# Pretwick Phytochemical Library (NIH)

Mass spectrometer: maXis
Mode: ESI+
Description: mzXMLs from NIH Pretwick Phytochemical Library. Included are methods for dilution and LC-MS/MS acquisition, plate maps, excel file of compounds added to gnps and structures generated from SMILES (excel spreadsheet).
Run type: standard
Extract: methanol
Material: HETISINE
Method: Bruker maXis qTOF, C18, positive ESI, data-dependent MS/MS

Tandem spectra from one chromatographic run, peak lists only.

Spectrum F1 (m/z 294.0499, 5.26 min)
119.918 <2812>; 141.986 <2969>; 142.116 <3672>; 149.042 <2891>; 156.027 <3047>; 158.929 <3516>; 169.065 <2031>; 187.101 <2422>; 190.077 <3203>; 191.085 <6406>; 192.091 <3203>; 193.102 <3672>; 198.255 <1641>; 204.076 <2812>; 210.911 <3516>; 219.083 <10000>; 222.067 <2656>; 234.061 <2734>; 249.096 <3359>; 250.094 <3750>

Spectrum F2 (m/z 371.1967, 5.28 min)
104.064 <2705>; 110.137 <987>; 123.110 <1716>; 211.200 <729>; 233.866 <215>; 266.316 <2274>; 268.264 <10000>; 269.265 <2017>; 269.812 <687>; 269.841 <429>; 270.279 <1459>; 270.895 <1373>; 296.110 <1073>; 304.984 <1116>; 326.076 <1503>; 347.165 <1373>

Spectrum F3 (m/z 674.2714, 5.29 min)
133.984 <3914>; 226.956 <7393>; 287.107 <10000>; 287.141 <5796>; 298.192 <5654>; 350.783 <6812>; 351.175 <4348>; 353.199 <7393>; 353.296 <4927>; 385.008 <4204>; 405.973 <5942>; 433.112 <5942>; 467.987 <4783>; 505.332 <4348>; 512.813 <4927>; 523.760 <3914>; 540.841 <4204>; 553.373 <5942>; 566.105 <4204>; 573.702 <7681>; 638.470 <5073>; 653.107 <5508>

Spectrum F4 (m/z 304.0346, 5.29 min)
135.118 <2568>; 158.187 <2361>; 201.161 <2361>; 202.003 <2153>; 202.077 <3125>; 204.065 <3125>; 204.898 <2639>; 215.076 <3403>; 228.080 <3125>; 230.092 <5068>; 231.104 <5693>; 237.984 <2291>; 239.143 <2917>; 246.089 <5210>; 252.877 <3403>; 257.079 <2568>; 258.089 <10000>; 258.222 <2084>; 259.090 <2847>; 260.113 <5347>; 261.118 <2568>; 275.098 <2014>

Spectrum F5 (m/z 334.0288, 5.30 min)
102.976 <820>; 104.882 <732>; 133.106 <659>; 144.062 <820>; 185.127 <703>; 190.077 <542>; 202.088 <673>; 203.071 <556>; 230.102 <732>; 231.095 <600>; 232.104 <600>; 245.086 <746>; 258.092 <981>; 258.898 <644>; 259.098 <10000>; 260.104 <5913>; 261.111 <2693>; 270.083 <673>; 288.101 <4392>; 289.109 <761>; 290.126 <703>; 331.218 <673>

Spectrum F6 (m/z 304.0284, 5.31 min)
113.087 <1711>; 144.978 <1711>; 151.009 <1504>; 168.090 <1593>; 184.113 <1268>; 189.064 <1298>; 203.085 <2153>; 215.076 <1268>; 226.175 <1976>; 230.038 <1681>; 230.096 <4277>; 230.908 <1298>; 236.100 <1327>; 240.083 <1298>; 244.077 <1475>; 245.082 <1534>; 246.083 <2124>; 247.081 <1327>; 257.085 <1534>; 257.960 <1298>; 258.092 <10000>; 259.090 <3391>

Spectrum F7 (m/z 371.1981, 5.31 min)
109.100 <2075>; 111.123 <2406>; 127.041 <2217>; 133.055 <2500>; 143.139 <1934>; 152.055 <1556>; 205.044 <2123>; 211.197 <2217>; 214.044 <1650>; 240.873 <2123>; 268.177 <236>; 268.264 <10000>; 269.263 <2595>; 285.958 <1085>; 294.919 <2075>; 301.221 <2546>; 330.921 <944>; 351.175 <2217>

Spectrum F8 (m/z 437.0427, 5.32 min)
125.092 <3148>; 136.856 <7409>; 189.159 <6852>; 200.011 <6667>; 204.930 <6110>; 222.954 <5924>; 231.054 <4629>; 233.094 <3519>; 244.971 <6110>; 262.990 <6852>; 279.276 <8148>; 303.112 <10000>; 304.128 <6295>; 310.837 <6667>; 311.072 <8148>; 318.768 <926>; 361.275 <5557>; 400.842 <926>; 431.353 <4257>; 434.326 <7776>; 435.214 <7409>

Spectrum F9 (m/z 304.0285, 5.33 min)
120.077 <1283>; 176.227 <1644>; 177.164 <1217>; 199.949 <1349>; 202.059 <1316>; 203.060 <1677>; 203.088 <1349>; 216.075 <2861>; 217.086 <1941>; 218.093 <1349>; 228.082 <1710>; 230.065 <2040>; 230.094 <5591>; 231.107 <1776>; 232.098 <1644>; 241.082 <1250>; 258.091 <10000>; 259.096 <4573>; 260.068 <1250>; 260.107 <1250>; 262.094 <1316>; 275.078 <1217>

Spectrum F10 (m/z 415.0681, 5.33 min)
97.030 <967>; 103.054 <909>; 105.074 <1199>; 107.087 <2108>; 117.073 <986>; 118.935 <774>; 119.085 <10000>; 119.113 <890>; 120.090 <1741>; 134.065 <812>; 135.082 <1238>; 136.089 <754>; 156.092 <716>; 157.098 <716>; 169.049 <754>; 204.910 <948>; 212.982 <716>; 264.859 <696>; 289.273 <735>; 325.265 <774>; 329.110 <851>; 331.975 <754>

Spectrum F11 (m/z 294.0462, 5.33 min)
119.080 <2878>; 141.020 <4319>; 165.065 <3711>; 176.058 <3408>; 178.084 <2349>; 188.823 <2122>; 189.093 <3560>; 190.073 <3408>; 191.092 <3635>; 192.092 <2954>; 202.076 <1895>; 203.091 <6895>; 209.001 <2727>; 214.831 <2424>; 215.105 <2273>; 217.033 <2046>; 218.896 <1515>; 219.084 <3865>; 234.067 <2954>; 248.077 <2349>; 249.092 <10000>; 251.095 <2424>

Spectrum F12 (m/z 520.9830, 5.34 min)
98.947 <5103>; 117.093 <3774>; 143.909 <3469>; 167.946 <4897>; 176.960 <3979>; 231.897 <510>; 257.009 <2449>; 264.963 <5000>; 293.063 <3062>; 300.030 <4592>; 300.931 <1224>; 322.053 <2654>; 339.198 <4185>; 343.028 <3979>; 351.163 <4490>; 367.979 <919>; 423.445 <4592>; 433.675 <4185>; 437.188 <10000>; 438.192 <3367>; 453.951 <3674>; 500.182 <4285>

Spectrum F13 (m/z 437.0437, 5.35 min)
124.985 <3877>; 128.991 <3774>; 159.030 <4183>; 161.088 <4389>; 166.038 <3469>; 233.045 <4591>; 243.099 <5203>; 251.070 <3877>; 256.887 <3571>; 259.103 <3774>; 286.817 <4897>; 303.117 <10000>; 303.155 <3674>; 311.852 <3469>; 320.726 <4591>; 336.184 <4897>; 337.057 <3980>; 337.105 <3877>; 357.104 <5000>; 370.825 <3674>; 396.850 <4389>; 417.177 <5817>

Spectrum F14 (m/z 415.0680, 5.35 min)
101.947 <291>; 103.053 <368>; 104.065 <621>; 105.068 <276>; 107.084 <1250>; 108.091 <284>; 111.044 <391>; 117.070 <468>; 118.913 <353>; 119.086 <10000>; 120.088 <1020>; 129.054 <338>; 130.162 <307>; 133.065 <1127>; 135.081 <1013>; 136.085 <307>; 145.048 <299>; 157.905 <268>; 169.106 <307>; 224.014 <314>; 324.253 <284>; 338.103 <291>

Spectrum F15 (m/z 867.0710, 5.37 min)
176.145 <230>; 180.993 <230>; 203.051 <224>; 243.903 <224>; 344.744 <224>; 349.822 <264>; 396.005 <247>; 420.264 <275>; 431.035 <331>; 435.160 <247>; 436.386 <241>; 440.111 <297>; 442.197 <264>; 443.981 <247>; 453.168 <10000>; 454.061 <219>; 454.169 <2054>; 455.171 <1346>; 455.244 <264>; 456.166 <320>; 663.724 <236>; 855.696 <224>

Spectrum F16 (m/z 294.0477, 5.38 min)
95.925 <2856>; 106.137 <3000>; 160.141 <2715>; 164.043 <3999>; 189.065 <2856>; 190.077 <2285>; 191.084 <10000>; 192.092 <3286>; 193.116 <3643>; 202.082 <2500>; 203.088 <2428>; 209.111 <2214>; 218.890 <3071>; 219.114 <3572>; 219.205 <2500>; 220.081 <3142>; 222.099 <2357>; 230.059 <2500>; 232.086 <2285>; 233.161 <2571>; 249.080 <4644>; 265.835 <2856>

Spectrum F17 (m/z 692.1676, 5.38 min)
107.967 <1444>; 185.102 <1300>; 192.980 <1372>; 201.825 <1516>; 212.007 <1335>; 217.036 <1263>; 224.166 <1227>; 302.895 <1660>; 346.232 <1697>; 354.888 <1588>; 412.989 <1877>; 437.195 <10000>; 438.195 <1986>; 439.188 <1625>; 440.202 <1155>; 453.154 <1516>; 478.865 <1119>; 521.248 <1300>; 523.778 <1660>; 545.949 <1553>; 567.147 <1335>; 677.977 <1697>

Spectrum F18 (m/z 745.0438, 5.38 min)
216.895 <1653>; 240.265 <1694>; 254.970 <1694>; 264.713 <1322>; 265.151 <1488>; 270.977 <1984>; 293.311 <1322>; 307.212 <1488>; 311.020 <1322>; 326.001 <1611>; 333.195 <1570>; 350.928 <1322>; 366.797 <1694>; 386.948 <1653>; 437.190 <10000>; 438.194 <4712>; 453.084 <1859>; 456.345 <1818>; 565.112 <1405>; 572.168 <1405>; 725.892 <1818>; 738.569 <1818>

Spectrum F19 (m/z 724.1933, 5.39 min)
175.227 <2717>; 226.166 <3689>; 227.122 <2815>; 234.022 <3496>; 256.020 <2815>; 299.035 <3689>; 307.219 <2717>; 330.986 <4465>; 364.156 <3591>; 365.182 <2815>; 424.814 <2717>; 425.951 <5146>; 437.193 <10000>; 438.198 <3398>; 450.970 <2524>; 453.149 <4175>; 454.824 <3496>; 465.979 <2524>; 562.890 <2913>; 565.111 <2524>; 584.782 <3010>; 599.105 <2524>

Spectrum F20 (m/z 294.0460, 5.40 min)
150.926 <3245>; 158.102 <2544>; 179.079 <4736>; 180.095 <3245>; 190.072 <5527>; 191.087 <10000>; 192.011 <3071>; 192.091 <3071>; 193.095 <7104>; 201.063 <4124>; 202.082 <4736>; 203.085 <3245>; 204.101 <4473>; 217.068 <4124>; 219.079 <4648>; 219.120 <2544>; 220.085 <3245>; 235.067 <2983>; 236.091 <3772>; 249.100 <3071>; 263.071 <3157>; 273.088 <2544>

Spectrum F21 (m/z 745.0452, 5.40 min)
101.075 <2386>; 135.002 <1893>; 139.037 <1687>; 196.896 <1357>; 230.872 <2098>; 288.907 <1482>; 302.891 <1317>; 303.131 <1564>; 328.900 <1357>; 331.106 <2017>; 332.211 <1357>; 374.949 <1357>; 379.119 <1440>; 406.968 <1975>; 437.188 <10000>; 437.247 <1893>; 438.200 <1975>; 439.201 <1522>; 481.910 <1357>; 521.826 <1399>; 531.825 <1317>; 601.109 <1564>

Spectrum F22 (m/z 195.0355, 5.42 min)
95.050 <6182>; 121.029 <10000>; 134.074 <3818>; 139.040 <3545>; 149.059 <4546>; 150.127 <2637>; 156.961 <3000>; 167.065 <2363>; 190.012 <1455>

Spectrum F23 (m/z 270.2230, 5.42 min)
119.000 <4599>; 134.150 <3001>; 135.120 <1599>; 156.176 <1000>; 158.186 <10000>; 178.063 <4099>; 179.986 <3701>; 183.061 <4800>; 226.883 <1000>; 233.264 <3100>; 249.273 <4599>; 267.294 <1000>

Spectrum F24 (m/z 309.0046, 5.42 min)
137.010 <5229>; 141.164 <4036>; 153.061 <3669>; 155.057 <4863>; 156.057 <3853>; 192.091 <3579>; 195.038 <3210>; 207.112 <3394>; 211.034 <3669>; 223.077 <3486>; 234.092 <3120>; 236.069 <3210>; 238.099 <3945>; 239.067 <3486>; 247.115 <3669>; 249.091 <3486>; 251.069 <6147>; 259.084 <3120>; 260.932 <3210>; 263.097 <3394>; 281.118 <10000>; 294.100 <4221>

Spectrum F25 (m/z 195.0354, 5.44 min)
95.048 <3359>; 107.090 <3054>; 112.051 <2595>; 121.030 <10000>; 123.031 <916>; 136.970 <3665>; 149.066 <3740>; 156.963 <3740>; 163.048 <382>; 167.068 <3816>; 170.923 <3589>

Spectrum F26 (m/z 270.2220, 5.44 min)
97.991 <7880>; 118.948 <5455>; 133.064 <6820>; 144.076 <4545>; 154.967 <5760>; 158.188 <6970>; 159.195 <5305>; 179.986 <5155>; 206.789 <6820>; 226.092 <5155>; 229.899 <6060>; 245.741 <10000>

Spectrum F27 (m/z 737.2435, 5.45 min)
259.004 <10000>; 266.927 <5185>; 270.984 <6851>; 369.899 <9255>; 370.868 <5924>; 389.250 <5554>; 437.181 <5742>; 475.210 <6481>; 475.831 <6111>; 491.796 <7590>; 505.994 <7408>; 523.623 <5742>; 526.022 <7220>; 527.900 <5742>; 543.084 <6481>; 581.101 <5924>; 625.367 <6294>; 649.263 <7220>; 679.492 <7777>; 707.606 <9073>; 718.757 <6481>; 733.581 <5742>

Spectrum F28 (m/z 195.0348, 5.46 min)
95.050 <5376>; 109.024 <3015>; 121.029 <10000>; 132.929 <1909>; 134.947 <603>; 139.039 <2312>; 149.065 <2612>; 167.042 <2010>

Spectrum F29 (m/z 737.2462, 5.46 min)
135.002 <7171>; 158.964 <7736>; 237.132 <7926>; 258.069 <9248>; 259.103 <7360>; 294.871 <7550>; 315.009 <10000>; 347.418 <7736>; 359.802 <7736>; 362.919 <9814>; 379.871 <6605>; 410.340 <9062>; 412.964 <7550>; 422.913 <6795>; 470.199 <8302>; 482.846 <6605>; 492.144 <6984>; 538.857 <9248>; 547.839 <7171>; 559.184 <8302>; 634.503 <8302>; 638.842 <7171>

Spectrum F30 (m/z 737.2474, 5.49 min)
133.984 <6069>; 144.152 <6606>; 147.003 <7852>; 147.078 <6069>; 366.904 <7138>; 388.936 <6246>; 414.252 <7675>; 437.184 <5714>; 455.173 <6961>; 501.006 <7320>; 535.356 <7675>; 566.063 <7138>; 579.160 <7675>; 619.805 <6606>; 630.069 <7852>; 636.354 <5714>; 636.771 <6961>; 664.365 <5714>; 710.249 <8389>; 719.941 <10000>; 729.666 <5892>; 735.608 <5892>

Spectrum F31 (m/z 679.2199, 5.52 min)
150.879 <8745>; 155.094 <6873>; 244.137 <5624>; 319.134 <6456>; 327.004 <7913>; 330.841 <8537>; 333.133 <6040>; 392.847 <6873>; 411.098 <6456>; 413.130 <7705>; 413.268 <8537>; 429.829 <6665>; 437.205 <6040>; 438.192 <5832>; 460.876 <6665>; 512.078 <8537>; 537.089 <7081>; 537.398 <6456>; 559.137 <9161>; 676.237 <10000>; 677.117 <7081>; 677.216 <8953>

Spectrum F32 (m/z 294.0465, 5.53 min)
95.087 <2715>; 127.976 <2119>; 150.044 <2715>; 155.005 <3245>; 161.140 <2649>; 171.089 <3047>; 176.965 <331>; 189.069 <2517>; 190.072 <2915>; 191.083 <2517>; 192.086 <1655>; 195.112 <1920>; 201.070 <1854>; 203.092 <2915>; 207.964 <3643>; 218.072 <3906>; 219.084 <1920>; 220.084 <2715>; 221.095 <1854>; 229.073 <729>; 239.119 <2318>; 249.090 <10000>

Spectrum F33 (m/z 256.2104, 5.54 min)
135.090 <8935>; 136.010 <8725>; 185.059 <10000>; 233.122 <10000>

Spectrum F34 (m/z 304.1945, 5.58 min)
212.238 <10000>; 213.247 <2426>; 257.778 <247>; 270.110 <1980>; 301.169 <1534>

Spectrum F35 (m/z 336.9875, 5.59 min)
147.029 <10000>; 147.104 <2069>; 199.100 <7759>; 205.124 <7069>; 217.124 <4655>; 248.231 <7069>

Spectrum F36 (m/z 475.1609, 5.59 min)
123.057 <10000>; 132.968 <5276>; 139.105 <6911>; 150.025 <7822>; 176.079 <8546>; 191.978 <6363>; 200.061 <7455>; 277.089 <6911>; 302.930 <6730>; 303.113 <4183>; 327.858 <7274>; 331.211 <5457>; 341.177 <7640>; 358.089 <5820>; 414.126 <8913>; 422.737 <6730>; 473.342 <8365>

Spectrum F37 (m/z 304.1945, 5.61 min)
98.137 <1511>; 151.923 <2966>; 212.235 <10000>; 213.235 <4478>; 218.828 <2732>; 250.185 <756>

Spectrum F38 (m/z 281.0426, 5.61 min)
102.063 <4834>; 103.051 <6484>; 105.041 <4395>; 105.068 <4065>; 133.063 <10000>; 134.065 <3735>; 171.965 <3955>; 188.880 <4834>; 204.144 <3516>; 209.886 <3735>; 209.979 <1208>; 214.009 <4065>; 219.096 <4065>; 219.167 <5166>

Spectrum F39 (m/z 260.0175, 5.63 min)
101.021 <2300>; 160.151 <2113>; 165.067 <3895>; 189.069 <4928>; 203.096 <2206>; 204.073 <2065>; 205.103 <2113>; 213.121 <2019>; 216.082 <3098>; 217.087 <10000>; 218.076 <2346>; 227.203 <2159>; 230.094 <3660>; 231.104 <6102>; 232.108 <3474>; 234.095 <2346>; 237.978 <2065>; 242.098 <2019>; 243.198 <2065>; 244.075 <5023>; 245.087 <3942>; 258.094 <3332>

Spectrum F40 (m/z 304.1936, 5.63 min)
134.947 <5913>; 155.089 <4624>; 190.055 <2903>; 212.233 <10000>

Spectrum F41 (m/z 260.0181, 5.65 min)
164.056 <1955>; 165.070 <4797>; 189.072 <6385>; 190.075 <4297>; 191.088 <1682>; 215.070 <2705>; 216.079 <9115>; 217.050 <1614>; 217.088 <5318>; 218.075 <1682>; 228.082 <1887>; 230.096 <6911>; 230.884 <1364>; 231.105 <10000>; 232.109 <6294>; 234.088 <1659>; 235.238 <1546>; 243.109 <1432>; 244.078 <4500>; 245.083 <7730>; 246.093 <1887>; 258.092 <4818>

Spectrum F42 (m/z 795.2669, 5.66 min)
176.140 <6081>; 324.185 <9806>; 351.884 <5883>; 356.021 <6668>; 365.152 <7454>; 384.962 <7454>; 391.149 <5102>; 410.977 <6867>; 412.879 <7061>; 455.079 <5102>; 455.317 <6474>; 472.852 <6081>; 509.092 <7255>; 537.357 <5296>; 545.061 <6081>; 549.890 <8239>; 598.876 <10000>; 681.116 <6081>; 732.120 <5296>; 737.612 <6474>; 751.968 <8632>; 762.340 <6081>

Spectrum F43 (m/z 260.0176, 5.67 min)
124.970 <3481>; 158.072 <2597>; 164.967 <2353>; 179.076 <2794>; 189.066 <6767>; 190.077 <4021>; 191.083 <3726>; 197.824 <3578>; 216.081 <4608>; 217.062 <2597>; 217.090 <6077>; 218.787 <2549>; 221.080 <2401>; 230.097 <9805>; 231.100 <10000>; 232.112 <4853>; 232.146 <2549>; 236.066 <2451>; 242.104 <2500>; 244.080 <4068>; 245.084 <4705>; 246.085 <3823>

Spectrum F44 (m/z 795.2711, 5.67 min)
143.847 <7144>; 226.955 <6534>; 249.113 <10000>; 250.856 <6737>; 277.924 <6941>; 279.160 <6330>; 281.165 <7555>; 288.931 <6330>; 294.943 <6534>; 362.870 <8779>; 427.007 <8576>; 467.118 <6534>; 473.052 <6737>; 505.125 <6534>; 511.385 <9390>; 545.057 <6737>; 565.788 <6941>; 588.793 <8169>; 611.312 <9186>; 635.642 <6534>; 732.756 <7555>; 738.608 <8372>

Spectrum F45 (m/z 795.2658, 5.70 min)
167.057 <9411>; 212.753 <7647>; 250.166 <7254>; 265.076 <10000>; 327.941 <9023>; 328.089 <7451>; 397.100 <6665>; 409.167 <7647>; 430.828 <7254>; 458.870 <6081>; 464.305 <7844>; 477.290 <7058>; 492.838 <7451>; 511.885 <6277>; 595.929 <7647>; 623.745 <6665>; 632.314 <6277>; 632.379 <6277>; 674.810 <5884>; 732.831 <6861>; 785.584 <6474>; 787.236 <10000>

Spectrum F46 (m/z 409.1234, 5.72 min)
118.946 <6982>; 204.936 <10000>; 206.900 <6792>; 216.025 <6792>; 237.159 <5474>; 284.204 <3962>; 290.177 <9434>; 293.144 <5283>; 298.976 <4905>; 343.135 <6040>; 348.223 <7358>; 387.473 <944>

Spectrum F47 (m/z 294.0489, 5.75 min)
105.073 <3762>; 142.124 <4456>; 163.028 <2871>; 176.936 <4653>; 189.074 <10000>; 190.058 <2773>; 191.086 <4258>; 195.096 <3564>; 197.144 <3367>; 203.085 <4951>; 205.198 <4653>; 218.069 <2971>; 219.081 <2476>; 221.062 <6235>; 231.081 <3169>; 249.099 <4653>; 250.097 <3564>; 251.102 <4851>

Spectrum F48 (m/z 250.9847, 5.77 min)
137.031 <1087>; 139.054 <739>; 153.995 <500>; 155.091 <630>; 163.068 <870>; 163.188 <739>; 164.909 <913>; 164.972 <435>; 165.070 <10000>; 165.128 <891>; 166.074 <3608>; 168.062 <804>; 176.061 <956>; 177.063 <826>; 178.081 <891>; 179.053 <2021>; 192.055 <630>; 193.068 <1870>; 194.060 <956>; 198.920 <1108>; 222.067 <1130>; 234.930 <1108>

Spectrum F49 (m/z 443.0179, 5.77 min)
107.088 <3064>; 129.985 <2742>; 164.893 <3467>; 187.074 <2903>; 189.052 <2742>; 198.073 <2661>; 211.104 <2983>; 216.957 <3306>; 239.122 <2661>; 259.090 <3386>; 268.030 <3708>; 311.115 <3306>; 313.210 <3872>; 315.147 <4597>; 322.121 <2983>; 325.315 <3225>; 337.156 <3225>; 365.110 <2983>; 383.152 <10000>; 403.307 <4275>; 407.152 <4919>; 408.145 <3064>

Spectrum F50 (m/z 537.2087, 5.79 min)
135.000 <5689>; 181.079 <6726>; 191.000 <5519>; 197.038 <6726>; 245.002 <7759>; 250.179 <6552>; 272.171 <9311>; 290.055 <4311>; 302.840 <8793>; 332.872 <10000>; 342.852 <4656>; 343.087 <3448>; 352.784 <8963>; 354.262 <4656>; 376.840 <7241>; 385.095 <6726>; 418.137 <6033>; 419.070 <5863>; 448.937 <3276>; 461.287 <5863>; 511.079 <5174>; 535.324 <6552>

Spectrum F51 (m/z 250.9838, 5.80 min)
117.932 <2090>; 131.887 <1412>; 159.919 <2260>; 165.066 <10000>; 166.077 <2317>; 166.839 <1469>; 176.063 <1752>; 193.063 <1808>; 193.091 <2034>; 194.069 <2429>; 208.096 <2429>; 228.143 <2598>

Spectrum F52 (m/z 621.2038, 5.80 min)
140.067 <8164>; 158.964 <8371>; 176.880 <8371>; 209.093 <7143>; 241.962 <10000>; 247.075 <8571>; 289.154 <5511>; 339.326 <8164>; 343.124 <6529>; 357.138 <6122>; 358.150 <5511>; 409.147 <7350>; 467.153 <9799>; 471.197 <6736>; 495.803 <4900>; 510.274 <7757>; 520.200 <4900>; 530.220 <6529>; 551.296 <5918>; 565.145 <5714>; 578.135 <6736>; 619.394 <6736>

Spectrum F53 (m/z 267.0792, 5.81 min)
98.985 <10000>; 99.002 <1705>; 99.022 <1588>; 101.001 <1970>; 132.088 <353>; 166.839 <1147>; 208.087 <823>

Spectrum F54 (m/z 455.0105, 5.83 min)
106.104 <4331>; 111.046 <2993>; 129.070 <3149>; 131.083 <3542>; 159.085 <3857>; 161.058 <3228>; 163.041 <5747>; 163.073 <2993>; 166.017 <3386>; 173.065 <3938>; 177.092 <3464>; 189.055 <3386>; 190.072 <3149>; 204.082 <6772>; 210.116 <3386>; 215.073 <4094>; 217.080 <3857>; 231.063 <4094>; 232.074 <10000>; 233.076 <3701>; 311.093 <3071>; 342.262 <3071>

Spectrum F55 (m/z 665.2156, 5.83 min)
140.081 <8444>; 276.937 <10000>; 293.005 <8667>; 295.199 <9333>; 297.279 <10000>; 307.174 <7111>; 311.097 <6444>; 343.137 <7556>; 344.128 <10000>; 346.257 <6667>; 351.107 <8000>; 357.156 <8444>; 386.831 <6667>; 406.863 <6444>; 438.246 <9778>; 439.192 <9333>; 463.289 <8444>; 466.206 <8222>; 495.271 <6889>; 520.195 <6444>; 654.786 <8222>; 663.396 <8444>

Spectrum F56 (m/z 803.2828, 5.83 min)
158.964 <2683>; 173.126 <1830>; 195.956 <2500>; 229.947 <1890>; 280.895 <2073>; 286.911 <2988>; 287.016 <2195>; 354.944 <2805>; 377.837 <2561>; 385.954 <2195>; 392.871 <1769>; 435.226 <2744>; 456.877 <2012>; 458.866 <2744>; 470.907 <2561>; 474.117 <2561>; 537.389 <10000>; 538.402 <2561>; 539.374 <2012>; 540.832 <2195>; 633.125 <2805>; 637.293 <2012>

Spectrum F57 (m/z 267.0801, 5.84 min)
98.984 <10000>; 129.079 <1394>; 158.185 <847>; 167.085 <574>; 231.853 <738>; 251.133 <1120>

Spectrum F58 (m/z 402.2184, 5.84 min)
121.100 <1716>; 136.068 <336>; 136.112 <1381>; 163.949 <1642>; 175.032 <1493>; 190.017 <1865>; 190.242 <2277>; 206.140 <1530>; 209.024 <1268>; 210.988 <1045>; 248.210 <597>; 265.209 <1343>; 281.112 <1119>; 283.261 <10000>; 283.721 <522>; 284.263 <2201>; 296.284 <1045>

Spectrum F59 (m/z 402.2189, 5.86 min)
108.092 <1940>; 119.085 <1810>; 136.912 <1638>; 138.894 <1121>; 141.898 <1337>; 167.969 <1293>; 196.039 <1035>; 203.059 <1724>; 229.191 <991>; 246.887 <1509>; 272.142 <1638>; 279.107 <1638>; 283.225 <2328>; 283.262 <10000>; 284.020 <603>; 284.267 <4482>; 288.914 <1853>; 308.180 <1810>; 326.167 <1164>; 340.306 <2069>; 346.650 <1422>

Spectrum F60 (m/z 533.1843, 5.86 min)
158.962 <7288>; 177.018 <6667>; 210.954 <6251>; 222.901 <8957>; 236.972 <8747>; 241.065 <7709>; 247.939 <5413>; 266.124 <5835>; 272.868 <5413>; 277.278 <6251>; 287.208 <7915>; 289.926 <7288>; 337.891 <8331>; 371.155 <9789>; 371.205 <6251>; 375.906 <6667>; 416.808 <6040>; 433.941 <5624>; 473.329 <7288>; 498.834 <7499>; 499.208 <7499>; 502.415 <10000>
